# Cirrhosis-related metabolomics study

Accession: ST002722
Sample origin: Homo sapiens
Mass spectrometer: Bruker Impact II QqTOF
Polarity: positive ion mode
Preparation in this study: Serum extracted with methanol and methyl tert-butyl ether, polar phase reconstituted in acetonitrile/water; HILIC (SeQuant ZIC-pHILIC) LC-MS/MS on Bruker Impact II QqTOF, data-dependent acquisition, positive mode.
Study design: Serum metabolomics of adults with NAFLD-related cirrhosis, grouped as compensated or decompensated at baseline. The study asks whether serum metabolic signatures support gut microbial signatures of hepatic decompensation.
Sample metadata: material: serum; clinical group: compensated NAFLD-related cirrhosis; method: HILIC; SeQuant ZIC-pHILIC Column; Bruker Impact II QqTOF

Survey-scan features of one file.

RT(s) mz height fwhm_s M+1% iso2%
2038 115.116 6.9e2 38 - -
2038 199.175 5.2e2 21 - -
2040 241.224 6.4e2 32 - -
2042 153.072 5.5e2 16 - -
2042 133.109 5.0e2 11 - -
2043 297.250 1.3e3 43 - -
2043 419.323 5.6e2 25 - -
2043 281.254 5.1e2 27 - -
2043 123.086 4.5e2 7 - -
2044 241.188 6.4e2 15 - -
2044 227.207 5.0e2 45 - -
2045 213.154 7.5e2 17 - -
2045 113.065 6.8e2 22 - -
2045 244.197 5.2e2 9 - -
2045 239.155 5.1e2 10 - -
2045 328.329 4.2e2 9 - -
2047 241.222 6.5e2 3 - -
2047 171.108 6.1e2 6 - -
2047 163.081 4.8e2 4 - -
2047 296.124 8.8e2 45 - -
2047 163.138 5.5e2 13 - -
2047 241.185 5.2e2 17 - -
2048 152.088 8.2e2 7 - -
2048 311.265 6.2e2 49 - -
2051 211.176 6.8e2 9 - -
2051 331.234 5.9e2 16 - -
2051 368.074 5.6e2 13 - -
2051 314.155 3.6e2 7 - -
2052 348.319 5.4e2 11 - -
2052 696.936 4.9e2 17 - -
2052 129.107 5.8e2 15 - -
2054 432.289 6.2e2 8 - -
2054 330.220 4.7e2 13 - -
2056 328.293 6.3e2 20 - -
2056 172.139 5.8e2 13 - -
2056 163.139 5.6e2 45 - -
2056 272.228 3.5e2 7 - -
2056 113.075 7.4e2 40 - -
2056 251.192 7.1e2 26 - -
2056 216.129 6.8e2 27 - -
2056 101.064 5.7e2 14 - -
2059 388.262 6.5e2 47 - -
2059 286.245 6.5e2 38 - -
2059 240.062 6.3e2 25 - -
2059 682.493 6.1e2 13 - -
2059 244.199 5.9e2 10 - -
2059 181.077 4.6e2 30 - -
2061 561.322 3.6e2 10 - -
2061 73.068 5.6e2 16 - -
2061 107.075 4.5e2 12 - -
2064 100.081 6.4e2 11 - -
2064 159.071 5.0e2 19 - -
2064 241.188 8.6e2 15 - -
2066 391.295 5.3e2 5 - -
2068 168.076 6.4e2 11 - -
2070 255.203 8.0e2 32 - -
2070 339.349 7.3e2 9 - -
2070 211.176 5.3e2 6 - -
2070 368.074 4.2e2 11 - -
2071 153.072 6.6e2 6 - -
2071 621.407 5.5e2 24 - -
2071 298.289 4.6e2 11 - -
2071 121.971 4.9e2 7 - -
2072 241.223 6.8e2 15 - -
2072 239.155 6.4e2 24 - -
2072 153.096 4.3e2 7 - -
2073 664.468 7.8e2 128 - -
2075 216.130 6.0e2 6 - -
2075 399.260 4.6e2 10 - -
2076 345.214 1.1e3 34 - -
2076 314.276 5.8e2 15 - -
2076 391.293 4.6e2 15 - -
2077 213.155 6.4e2 26 - -
2077 89.064 5.2e2 18 - -
2078 244.198 5.6e2 9 - -
2078 119.091 5.4e2 11 - -
2078 309.236 4.6e2 10 - -
2080 339.333 7.2e2 4 - -
2080 696.939 5.3e2 8 - -
2080 97.069 5.0e2 13 - -
2080 200.171 5.5e2 33 - -
2080 420.341 8.8e2 59 - -
2080 251.192 8.2e2 23 - -
2080 297.252 7.4e2 15 - -
2082 137.076 6.7e2 14 - -
2082 476.314 5.6e2 9 - -
2083 73.068 5.6e2 8 - -
2086 153.071 6.0e2 17 - -
2086 211.176 5.4e2 11 - -
2086 153.095 4.1e2 9 - -
2088 331.236 3.6e2 7 - -
2091 101.064 6.9e2 8 - -
2091 121.971 6.9e2 12 - -
2091 115.116 7.5e2 30 - -
2091 300.261 6.7e2 24 - -
2092 339.350 5.9e2 18 - -
2092 399.259 4.1e2 10 - -
2093 286.245 6.1e2 14 - -
2094 199.175 4.9e2 5 - -
2094 281.254 4.7e2 7 - -
2094 200.171 4.6e2 5 - -
2095 211.176 5.8e2 8 - -
2095 241.222 6.1e2 9 - -
2095 561.319 4.2e2 12 - -
2095 696.936 3.8e2 6 - -
2096 283.268 9.2e2 6 - -
2098 172.140 7.1e2 16 - -
